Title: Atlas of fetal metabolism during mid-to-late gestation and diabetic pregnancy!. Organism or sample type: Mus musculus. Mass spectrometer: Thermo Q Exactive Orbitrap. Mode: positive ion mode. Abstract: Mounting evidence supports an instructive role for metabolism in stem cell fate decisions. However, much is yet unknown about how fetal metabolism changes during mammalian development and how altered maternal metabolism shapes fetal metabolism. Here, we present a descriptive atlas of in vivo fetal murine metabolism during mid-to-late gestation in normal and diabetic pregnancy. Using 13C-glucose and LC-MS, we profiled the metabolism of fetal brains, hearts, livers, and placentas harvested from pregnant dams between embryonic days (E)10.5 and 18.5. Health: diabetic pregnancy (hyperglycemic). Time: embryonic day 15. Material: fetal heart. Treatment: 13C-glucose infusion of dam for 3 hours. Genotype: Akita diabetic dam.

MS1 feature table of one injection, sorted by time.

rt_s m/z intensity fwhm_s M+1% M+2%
1521 371.029 4.2e3 25 - -
1521 380.173 4.1e3 93 - -
1525 137.025 4.2e3 43 - -
1525 164.092 3.6e3 32 - -
1528 171.138 2.0e4 68 - -
1528 228.268 1.0e4 68 - -
1528 212.115 7.4e3 56 - -
1528 280.121 3.8e3 107 - -
1528 333.189 3.4e3 24 - -
1531 294.133 4.9e3 218 - -
1531 117.139 4.8e3 107 - -
1531 254.149 3.8e3 35 - -
1531 406.202 3.7e3 18 - -
1535 202.216 2.7e4 39 - -
1535 241.216 4.2e3 47 - -
1535 247.226 4.1e3 42 - -
1535 139.075 3.8e3 32 - -
1535 380.336 3.7e3 89 - -
1538 209.153 4.3e3 71 - -
1538 260.149 4.0e3 39 - -
1542 171.090 6.6e3 36 - -
1542 243.195 4.4e3 147 - -
1542 201.148 4.4e3 111 - -
1545 285.180 4.2e3 162 - -
1545 143.070 4.2e3 64 - -
1545 211.096 4.0e3 63 - -
1545 89.080 4.0e3 67 - -
1549 171.054 4.5e3 32 - -
1549 141.066 4.1e3 158 - -
1549 161.096 3.6e3 46 - -
1553 212.067 7.2e3 39 - -
1553 257.222 4.7e3 221 - -
1553 478.028 4.7e3 88 - -
1556 89.071 3.9e3 85 - -
1560 212.015 1.5e4 18 - -
1560 215.139 4.3e3 158 - -
1560 79.041 3.9e3 17 - -
1563 212.136 9.5e3 156 - -
1563 182.009 4.1e3 35 - -
1563 140.070 4.0e3 71 - -
1566 155.081 3.7e3 39 - -
1570 214.216 1.2e4 42 - -
1574 186.222 4.2e4 182 - -
1574 200.237 8.7e3 92 - -
1574 171.120 7.5e3 78 - -
1574 213.196 7.2e3 99 - -
1574 174.185 6.6e3 57 - -
1574 136.112 4.1e3 42 - -
1574 234.037 3.8e3 21 - -
1577 158.190 2.7e4 64 - -
1577 135.117 5.4e3 229 - -
1577 192.138 3.9e3 18 - -
1577 269.211 3.9e3 39 - -
1577 240.123 3.5e3 28 - -
1577 194.129 3.5e3 28 - -
1577 129.066 3.5e3 31 - -
1581 137.025 4.0e3 46 - -
1581 190.957 3.9e3 50 - -
1581 241.144 3.7e3 25 - -
1584 187.225 5.5e3 103 - -
1584 212.068 5.3e3 46 - -
1584 79.040 5.1e3 36 - -
1584 251.127 4.8e3 218 - -
1584 371.029 4.5e3 53 - -
1584 408.368 4.2e3 193 - -
1584 333.189 3.6e3 43 - -
1588 194.154 6.2e3 46 - -
1588 344.227 5.3e3 238 - -
1588 299.160 4.4e3 125 - -
1588 141.066 4.2e3 21 - -
1588 215.139 3.8e3 25 - -
1591 204.086 4.2e3 43 - -
1595 91.055 4.8e3 102 - -
1595 164.136 4.7e3 264 - -
1595 254.149 3.7e3 57 - -
1599 212.175 2.3e4 35 - -
1602 371.315 4.7e3 43 - -
1602 347.196 3.6e3 21 - -
1609 212.126 3.5e4 42 - -
1609 406.202 4.1e3 25 - -
1613 212.120 6.7e3 42 - -
1613 128.071 4.6e3 74 - -
1613 460.034 3.9e3 63 - -
1616 297.242 4.1e3 35 - -
1616 269.211 3.8e3 46 - -
1620 219.195 4.6e3 99 - -
1620 209.153 4.3e3 60 - -
1620 152.093 4.1e3 21 - -
1623 211.096 4.0e3 39 - -
1623 538.012 3.8e3 31 - -
1627 212.065 9.5e3 18 - -
1627 380.336 3.8e3 43 - -
1630 116.107 4.2e3 25 - -
1630 141.066 3.9e3 42 - -
1630 240.123 3.6e3 18 - -
1630 246.170 3.5e3 32 - -
1634 243.195 4.6e3 53 - -
1634 468.389 4.3e3 92 - -
1634 452.394 3.8e3 32 - -
1637 212.011 1.9e4 24 - -
1637 208.162 3.6e3 28 - -
1641 216.232 1.0e4 56 - -
1644 104.083 4.3e3 71 - -
1644 331.173 4.3e3 39 - -
1648 299.305 4.1e3 70 - -
1655 212.179 2.2e4 28 - -
1662 309.180 3.9e3 106 - -
